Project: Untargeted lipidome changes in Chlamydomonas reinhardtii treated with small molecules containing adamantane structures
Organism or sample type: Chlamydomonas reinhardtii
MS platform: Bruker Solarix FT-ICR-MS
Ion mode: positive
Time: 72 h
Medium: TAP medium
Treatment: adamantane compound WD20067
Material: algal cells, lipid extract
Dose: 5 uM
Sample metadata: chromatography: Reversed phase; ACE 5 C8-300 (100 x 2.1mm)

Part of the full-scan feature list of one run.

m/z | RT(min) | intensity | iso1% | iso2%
758.715 | 25.46 | 7.8e6 | - | -
379.823 | 25.46 | 3.3e6 | - | -
189.663 | 25.46 | 3.3e6 | - | -
730.499 | 25.46 | 2.3e6 | 68 | -
759.151 | 25.46 | 2.2e6 | - | -
252.889 | 25.47 | 3.1e6 | - | -
379.742 | 25.47 | 2.9e6 | - | -
732.177 | 25.47 | 2.1e6 | - | -
366.217 | 25.48 | 3.2e6 | - | -
1096.726 | 25.48 | 2.7e6 | - | -
758.252 | 25.50 | 6.2e6 | 55 | -
733.759 | 25.50 | 3.5e6 | - | -
800.562 | 25.50 | 3.1e6 | 54 | -
733.168 | 25.50 | 2.1e6 | - | -
733.327 | 25.51 | 8.2e6 | - | -
244.528 | 25.51 | 5.8e6 | - | -
733.709 | 25.51 | 5.7e6 | - | -
732.245 | 25.51 | 5.6e6 | - | -
732.800 | 25.51 | 4.1e6 | - | -
733.267 | 25.51 | 3.7e6 | 34 | -
732.830 | 25.51 | 3.3e6 | - | -
732.123 | 25.51 | 2.8e6 | 58 | -
189.892 | 25.51 | 2.8e6 | - | -
732.853 | 25.51 | 2.5e6 | - | -
745.562 | 25.51 | 1.8e6 | - | -
1936.440 | 25.52 | 5.7e6 | - | -
1476.050 | 25.52 | 2.8e6 | 35 | -
244.855 | 25.52 | 2.0e6 | - | -
1463.666 | 25.53 | 4.9e6 | 101 | 49
366.738 | 25.53 | 2.6e6 | 31 | -
154.874 | 25.53 | 2.6e6 | - | -
732.040 | 25.53 | 2.3e6 | - | -
183.132 | 25.54 | 3.9e6 | - | -
647.216 | 25.54 | 2.4e6 | - | -
817.591 | 25.55 | 7.3e6 | - | -
244.509 | 25.55 | 4.6e6 | - | -
790.429 | 25.55 | 4.4e6 | - | -
1394.951 | 25.55 | 3.3e6 | 90 | 47
759.210 | 25.55 | 2.9e6 | - | -
758.222 | 25.55 | 2.6e6 | - | -
893.491 | 25.55 | 2.2e6 | - | -
758.721 | 25.56 | 7.1e6 | - | -
926.555 | 25.56 | 7.0e6 | 62 | -
758.267 | 25.56 | 3.9e6 | - | -
733.234 | 25.56 | 2.7e6 | - | -
755.524 | 25.56 | 2.6e6 | - | -
244.526 | 25.57 | 7.1e6 | - | -
733.698 | 25.57 | 5.2e6 | - | -
244.535 | 25.57 | 4.5e6 | - | -
183.389 | 25.57 | 4.5e6 | - | -
1467.079 | 25.57 | 3.8e6 | - | -
780.532 | 25.57 | 3.0e6 | - | -
183.398 | 25.57 | 2.9e6 | - | -
1493.062 | 25.57 | 2.7e6 | - | -
154.873 | 25.57 | 2.7e6 | - | -
183.392 | 25.58 | 4.3e6 | - | -
1463.861 | 25.58 | 3.4e6 | 103 | 62
791.432 | 25.58 | 2.9e6 | - | -
154.875 | 25.58 | 2.5e6 | - | -
367.250 | 25.58 | 2.1e6 | - | -
647.738 | 25.58 | 2.1e6 | - | -
1600.187 | 25.58 | 2.0e6 | - | -
183.134 | 25.60 | 4.2e6 | - | -
733.279 | 25.60 | 2.8e6 | - | -
754.520 | 25.61 | 4.6e6 | - | -
818.628 | 25.61 | 3.4e6 | - | -
1944.852 | 25.61 | 3.0e6 | - | -
732.206 | 25.61 | 2.9e6 | - | -
856.654 | 25.61 | 2.2e6 | 64 | -
1212.978 | 25.61 | 1.8e6 | - | -
732.820 | 25.61 | 1.8e6 | - | -
791.552 | 25.62 | 8.3e6 | - | -
860.438 | 25.62 | 3.5e6 | 58 | -
647.270 | 25.62 | 2.5e6 | - | -
849.651 | 25.62 | 2.3e6 | - | -
395.305 | 25.63 | 5.3e6 | - | -
926.489 | 25.63 | 5.3e6 | 57 | -
818.586 | 25.63 | 2.9e6 | 36 | -
430.317 | 25.63 | 1.9e6 | 65 | -
758.820 | 25.63 | 1.9e6 | - | -
754.484 | 25.64 | 5.0e6 | 51 | -
1940.630 | 25.64 | 4.7e6 | - | -
758.282 | 25.64 | 2.1e6 | - | -
860.510 | 25.65 | 5.2e6 | 57 | -
884.684 | 25.65 | 4.8e6 | 66 | -
430.299 | 25.65 | 2.8e6 | 54 | -
734.639 | 25.65 | 2.1e6 | - | -
367.263 | 25.66 | 7.5e6 | - | -
395.282 | 25.66 | 5.5e6 | 59 | -
862.639 | 25.66 | 5.5e6 | - | -
884.627 | 25.66 | 3.9e6 | - | -
792.596 | 25.66 | 3.6e6 | - | -
395.808 | 25.66 | 2.7e6 | - | -
800.565 | 25.66 | 2.3e6 | - | -
395.297 | 25.66 | 1.9e6 | - | -
244.515 | 25.67 | 4.9e6 | 23 | -
732.739 | 25.67 | 3.5e6 | 62 | -
732.764 | 25.67 | 2.7e6 | - | -
706.528 | 25.67 | 2.2e6 | 54 | -
858.672 | 25.67 | 1.9e6 | - | -
579.519 | 25.68 | 2.8e6 | 44 | -
926.414 | 25.68 | 2.8e6 | - | -
1944.824 | 25.70 | 2.9e6 | - | -
790.491 | 25.71 | 6.3e6 | 54 | -
754.432 | 25.71 | 1.9e6 | 48 | -
817.575 | 25.72 | 5.4e6 | 53 | -
885.630 | 25.72 | 2.4e6 | - | -
1214.013 | 25.72 | 1.8e6 | - | -
860.637 | 25.73 | 9.0e6 | - | -
817.629 | 25.73 | 5.8e6 | - | -
366.788 | 25.73 | 4.5e6 | - | -
379.310 | 25.73 | 3.8e6 | 51 | -
732.786 | 25.73 | 1.8e6 | - | -
884.699 | 25.74 | 4.8e6 | 55 | -
1923.993 | 25.74 | 2.9e6 | - | -
244.214 | 25.74 | 2.5e6 | - | -
732.248 | 25.74 | 2.1e6 | - | -
849.600 | 25.74 | 2.0e6 | - | -
884.558 | 25.75 | 2.1e6 | 69 | -
647.680 | 25.75 | 2.1e6 | - | -
733.379 | 25.77 | 3.1e6 | - | -
858.680 | 25.77 | 2.8e6 | - | -
758.371 | 25.77 | 2.1e6 | - | -
756.496 | 25.77 | 1.8e6 | - | -
183.142 | 25.78 | 3.9e6 | - | -
379.287 | 25.80 | 4.6e6 | - | -
893.429 | 25.80 | 2.1e6 | - | -
1928.132 | 25.81 | 4.3e6 | - | -
820.607 | 25.81 | 3.0e6 | 57 | -
887.724 | 25.81 | 2.5e6 | - | -
893.511 | 25.81 | 1.9e6 | - | -
859.681 | 25.82 | 2.0e6 | - | -
851.670 | 25.82 | 2.0e6 | - | -
1213.017 | 25.82 | 1.9e6 | - | -
721.507 | 25.82 | 1.9e6 | - | -
836.575 | 25.83 | 2.0e6 | - | -
366.298 | 25.84 | 3.8e6 | 35 | -
663.412 | 25.84 | 2.0e6 | 50 | -
431.322 | 25.84 | 1.9e6 | 60 | -
593.585 | 25.86 | 3.3e6 | 42 | -
1932.312 | 25.87 | 5.2e6 | - | -
1940.691 | 25.87 | 4.7e6 | - | -
785.628 | 25.87 | 2.7e6 | 66 | -
736.547 | 25.87 | 1.8e6 | - | -
1936.490 | 25.88 | 5.7e6 | - | -
1928.159 | 25.88 | 4.3e6 | - | -
862.525 | 25.89 | 6.7e6 | 61 | -
746.555 | 25.89 | 4.7e6 | 54 | -
431.306 | 25.89 | 3.5e6 | 63 | -
678.671 | 25.89 | 2.1e6 | 39 | -
244.186 | 25.89 | 2.0e6 | - | -
593.572 | 25.91 | 3.7e6 | 54 | -
836.624 | 25.91 | 2.5e6 | - | -
721.513 | 25.92 | 4.0e6 | 28 | -
836.635 | 25.92 | 2.4e6 | - | -
746.468 | 25.93 | 2.6e6 | - | -
860.703 | 25.93 | 1.9e6 | - | -
720.461 | 25.94 | 5.0e6 | 40 | -
360.261 | 25.94 | 2.4e6 | 45 | -
1924.028 | 25.96 | 2.9e6 | - | -
647.288 | 25.96 | 1.8e6 | - | -
720.511 | 25.97 | 7.7e6 | - | -
720.564 | 25.97 | 6.1e6 | 46 | -
860.669 | 25.97 | 2.6e6 | 41 | -
893.492 | 25.97 | 2.0e6 | - | -
791.593 | 25.98 | 7.5e6 | - | -
863.642 | 25.98 | 6.3e6 | - | -
851.686 | 25.98 | 2.1e6 | 60 | -
682.519 | 25.98 | 2.0e6 | - | -
858.651 | 25.99 | 5.1e6 | 61 | -
663.436 | 25.99 | 2.6e6 | - | -
886.635 | 26.01 | 5.7e6 | 60 | -
886.573 | 26.01 | 3.7e6 | 62 | -
887.698 | 26.01 | 3.6e6 | - | -
443.333 | 26.01 | 2.1e6 | 51 | -
886.722 | 26.03 | 6.2e6 | 60 | -
838.630 | 26.03 | 3.4e6 | - | -
860.682 | 26.03 | 3.0e6 | - | -
851.648 | 26.03 | 2.5e6 | 78 | -
647.278 | 26.03 | 2.5e6 | - | -
858.663 | 26.04 | 5.3e6 | 58 | -
746.517 | 26.04 | 3.7e6 | 58 | 53
858.553 | 26.04 | 3.2e6 | 56 | -
851.607 | 26.04 | 1.9e6 | - | -
682.546 | 26.04 | 1.8e6 | - | -
1936.527 | 26.05 | 5.7e6 | - | -
858.610 | 26.05 | 4.5e6 | 56 | -
865.652 | 26.05 | 3.0e6 | - | -
891.675 | 26.05 | 2.3e6 | 50 | -
1940.722 | 26.06 | 4.6e6 | - | -
823.653 | 26.06 | 1.8e6 | - | -
1928.194 | 26.08 | 4.2e6 | - | -
791.594 | 26.08 | 3.3e6 | - | -
812.602 | 26.09 | 7.4e6 | - | -
710.535 | 26.11 | 2.2e6 | - | -
889.726 | 26.13 | 2.7e6 | - | -
860.629 | 26.14 | 3.0e6 | 62 | -
647.203 | 26.14 | 1.9e6 | - | -
244.861 | 26.16 | 2.9e6 | 71 | -
354.278 | 26.16 | 2.4e6 | - | -
354.262 | 26.17 | 5.5e6 | 48 | -
1940.629 | 26.17 | 4.5e6 | - | -
772.573 | 26.17 | 2.3e6 | 63 | -
871.535 | 26.18 | 9.1e6 | - | -
860.690 | 26.18 | 3.2e6 | 51 | -
607.552 | 26.18 | 2.2e6 | 44 | -
732.412 | 26.18 | 2.1e6 | 49 | -
928.592 | 26.19 | 3.4e6 | 65 | -
1923.972 | 26.19 | 3.0e6 | - | -
396.791 | 26.19 | 2.2e6 | - | -
853.569 | 26.19 | 1.9e6 | 85 | -
889.733 | 26.21 | 5.1e6 | - | -
890.689 | 26.21 | 5.0e6 | 62 | -
380.318 | 26.21 | 4.0e6 | - | -
1944.837 | 26.21 | 3.0e6 | - | -
890.545 | 26.21 | 2.4e6 | 63 | -
892.622 | 26.21 | 1.8e6 | - | -
888.588 | 26.22 | 3.5e6 | 57 | -
746.517 | 26.22 | 2.7e6 | 55 | -
766.550 | 26.22 | 2.1e6 | - | -
734.680 | 26.23 | 4.6e6 | - | -
864.542 | 26.23 | 4.6e6 | 60 | -
183.642 | 26.23 | 3.4e6 | - | -
367.811 | 26.23 | 2.7e6 | 29 | -
845.600 | 26.23 | 2.1e6 | 73 | -
772.528 | 26.23 | 2.0e6 | - | -
890.611 | 26.24 | 4.2e6 | 67 | -
760.705 | 26.24 | 4.0e6 | - | -
853.631 | 26.24 | 3.6e6 | - | -
190.145 | 26.24 | 3.4e6 | - | -
380.822 | 26.24 | 2.4e6 | - | -
432.314 | 26.24 | 2.2e6 | - | -
864.605 | 26.25 | 7.8e6 | - | -
812.507 | 26.25 | 6.7e6 | 57 | 17
888.657 | 26.25 | 6.1e6 | 56 | -
819.593 | 26.25 | 5.5e6 | 41 | -
792.506 | 26.25 | 5.2e6 | 53 | 15
818.512 | 26.25 | 4.6e6 | - | -
838.534 | 26.25 | 4.5e6 | 58 | 23
396.290 | 26.25 | 4.2e6 | - | -
406.293 | 26.25 | 4.1e6 | 55 | -
795.487 | 26.25 | 2.6e6 | 63 | -
928.428 | 26.25 | 1.9e6 | - | -
890.673 | 26.26 | 6.3e6 | - | -
409.295 | 26.26 | 2.7e6 | 51 | -
419.309 | 26.26 | 2.7e6 | 62 | -
955.597 | 26.26 | 2.5e6 | 48 | -
929.506 | 26.26 | 2.0e6 | - | -
795.543 | 26.27 | 5.9e6 | 59 | 20
819.572 | 26.27 | 5.9e6 | - | -
253.858 | 26.27 | 3.3e6 | - | -
793.567 | 26.28 | 6.2e6 | - | -
865.609 | 26.28 | 5.1e6 | 53 | 26
354.274 | 26.28 | 3.3e6 | 47 | -
782.511 | 26.28 | 2.7e6 | - | -
854.637 | 26.28 | 2.3e6 | 45 | -
406.308 | 26.28 | 2.1e6 | 58 | -
880.663 | 26.28 | 1.8e6 | 84 | -
795.588 | 26.29 | 9.0e6 | 62 | 20
190.155 | 26.29 | 4.9e6 | - | -
812.444 | 26.29 | 4.7e6 | 59 | 17
840.652 | 26.29 | 4.4e6 | - | -
929.572 | 26.29 | 3.5e6 | - | -
845.654 | 26.29 | 3.4e6 | 63 | -
838.467 | 26.29 | 3.3e6 | 55 | -
406.319 | 26.29 | 2.6e6 | 47 | -
864.473 | 26.29 | 2.5e6 | 63 | 43
893.505 | 26.29 | 2.2e6 | 57 | -
892.633 | 26.29 | 2.1e6 | - | -
409.322 | 26.29 | 1.9e6 | 60 | -
818.572 | 26.30 | 9.0e6 | - | -
1936.435 | 26.30 | 5.7e6 | - | -
954.509 | 26.30 | 2.5e6 | 55 | -
190.401 | 26.30 | 1.8e6 | - | -
873.530 | 26.30 | 1.8e6 | - | -
708.416 | 26.32 | 6.9e6 | 49 | 11
891.676 | 26.32 | 3.4e6 | - | -
818.447 | 26.32 | 3.4e6 | 50 | -
840.606 | 26.32 | 2.4e6 | 48 | -
795.425 | 26.32 | 2.0e6 | 53 | -
839.654 | 26.33 | 8.5e6 | - | -
734.316 | 26.33 | 7.2e6 | - | -
253.865 | 26.33 | 6.5e6 | - | -
954.585 | 26.33 | 4.1e6 | - | -
782.552 | 26.33 | 3.9e6 | 53 | -
867.672 | 26.33 | 2.7e6 | - | -
792.442 | 26.34 | 5.3e6 | - | -
183.636 | 26.34 | 3.7e6 | - | -
253.852 | 26.34 | 3.6e6 | - | -
253.871 | 26.34 | 3.4e6 | - | -
381.291 | 26.34 | 3.4e6 | - | -
710.550 | 26.34 | 2.7e6 | - | -
190.397 | 26.34 | 2.6e6 | - | -
766.579 | 26.35 | 3.1e6 | - | -
888.511 | 26.35 | 2.3e6 | 60 | -
253.553 | 26.36 | 7.9e6 | - | -
190.150 | 26.36 | 7.5e6 | - | -
1520.123 | 26.36 | 6.8e6 | - | -
190.146 | 26.36 | 6.5e6 | - | -
380.245 | 26.36 | 5.2e6 | 61 | -
154.424 | 26.36 | 2.6e6 | - | -
253.511 | 26.36 | 2.4e6 | - | -
152.123 | 26.36 | 2.3e6 | - | -
380.229 | 26.36 | 2.1e6 | - | -
152.121 | 26.36 | 1.9e6 | - | -
253.557 | 26.37 | 8.6e6 | - | -
253.518 | 26.37 | 7.8e6 | - | -
761.303 | 26.37 | 6.5e6 | 21 | -
253.525 | 26.37 | 6.3e6 | - | -
380.349 | 26.37 | 5.8e6 | - | -
1936.451 | 26.37 | 5.8e6 | - | -
190.158 | 26.37 | 5.2e6 | - | -
253.884 | 26.37 | 4.8e6 | - | -
938.662 | 26.37 | 4.2e6 | 61 | -
1522.133 | 26.37 | 3.4e6 | - | -
854.699 | 26.37 | 3.0e6 | - | -
183.910 | 26.37 | 2.5e6 | - | -
760.135 | 26.37 | 2.3e6 | - | -
737.536 | 26.38 | 8.7e6 | - | -
245.188 | 26.38 | 6.0e6 | - | -
864.637 | 26.38 | 4.2e6 | - | -
1494.399 | 26.38 | 2.6e6 | - | -
380.763 | 26.39 | 7.1e6 | - | -
735.260 | 26.39 | 5.5e6 | - | -
1443.104 | 26.39 | 5.3e6 | - | -
1468.400 | 26.39 | 4.6e6 | 77 | -
183.663 | 26.39 | 3.8e6 | - | -
747.079 | 26.39 | 3.2e6 | 34 | -
245.182 | 26.40 | 8.6e6 | - | -
183.894 | 26.40 | 5.9e6 | - | -
1493.682 | 26.40 | 5.3e6 | 85 | 46
1632.211 | 26.40 | 4.7e6 | - | -
245.176 | 26.40 | 4.0e6 | - | -
245.174 | 26.40 | 2.4e6 | - | -
853.689 | 26.42 | 5.8e6 | - | -
1928.119 | 26.42 | 4.3e6 | - | -
735.195 | 26.42 | 3.2e6 | - | -
396.315 | 26.42 | 3.1e6 | - | -
1944.849 | 26.42 | 2.9e6 | - | -
889.665 | 26.42 | 2.5e6 | - | -
854.665 | 26.42 | 2.3e6 | - | -
845.664 | 26.42 | 2.1e6 | - | -
893.505 | 26.42 | 1.9e6 | - | -
1605.238 | 26.43 | 8.6e6 | 99 | 68
1932.270 | 26.43 | 5.2e6 | - | -
820.628 | 26.43 | 2.9e6 | - | -
762.661 | 26.43 | 2.0e6 | - | -
841.644 | 26.43 | 1.9e6 | - | -
190.161 | 26.44 | 6.4e6 | - | -
253.879 | 26.44 | 5.3e6 | - | -
734.820 | 26.44 | 4.3e6 | - | -
736.678 | 26.44 | 4.2e6 | - | -
190.166 | 26.44 | 4.0e6 | - | -
1633.233 | 26.44 | 3.4e6 | - | -
763.541 | 26.44 | 2.5e6 | - | -
929.546 | 26.44 | 2.4e6 | - | -
1634.215 | 26.44 | 2.0e6 | 57 | -
253.894 | 26.44 | 1.8e6 | - | -
1521.105 | 26.45 | 7.8e6 | 63 | 21
792.565 | 26.45 | 7.5e6 | - | -
1932.242 | 26.45 | 5.3e6 | - | -
761.225 | 26.45 | 3.1e6 | - | -
770.540 | 26.45 | 3.0e6 | - | -
760.927 | 26.45 | 2.5e6 | - | -
734.726 | 26.46 | 8.6e6 | - | -
1469.473 | 26.46 | 3.4e6 | - | -
183.669 | 26.46 | 2.9e6 | - | -
734.305 | 26.47 | 4.8e6 | - | -
381.301 | 26.47 | 3.8e6 | - | -
1517.069 | 26.47 | 2.9e6 | 58 | -
761.003 | 26.47 | 2.4e6 | - | -
253.871 | 26.47 | 2.1e6 | - | -
381.319 | 26.47 | 1.9e6 | - | -
1936.418 | 26.48 | 5.8e6 | - | -
760.871 | 26.48 | 3.2e6 | - | -
747.597 | 26.48 | 2.5e6 | - | -
1470.699 | 26.48 | 1.8e6 | - | -
1493.523 | 26.49 | 4.2e6 | 81 | -
734.877 | 26.49 | 3.9e6 | - | -
733.928 | 26.49 | 2.7e6 | - | -
2229.549 | 26.49 | 2.1e6 | - | -
758.548 | 26.49 | 2.0e6 | - | -
1493.790 | 26.50 | 8.4e6 | 97 | -
928.545 | 26.50 | 4.2e6 | - | -
1443.054 | 26.50 | 3.2e6 | - | -
1493.382 | 26.50 | 3.1e6 | - | -
1516.076 | 26.50 | 2.8e6 | - | -
368.243 | 26.50 | 2.4e6 | - | -
1526.120 | 26.50 | 2.0e6 | - | -
1494.327 | 26.52 | 8.5e6 | 93 | -
747.100 | 26.52 | 2.4e6 | - | -
747.163 | 26.52 | 1.9e6 | 82 | -
1936.443 | 26.53 | 5.7e6 | - | -
735.747 | 26.53 | 4.1e6 | - | -
1493.093 | 26.53 | 2.3e6 | - | -
1628.020 | 26.54 | 2.7e6 | 76 | -
734.973 | 26.54 | 2.1e6 | 92 | -
2227.550 | 26.54 | 1.9e6 | 151 | -
1496.908 | 26.54 | 1.8e6 | - | -
1469.381 | 26.55 | 6.6e6 | 268 | -
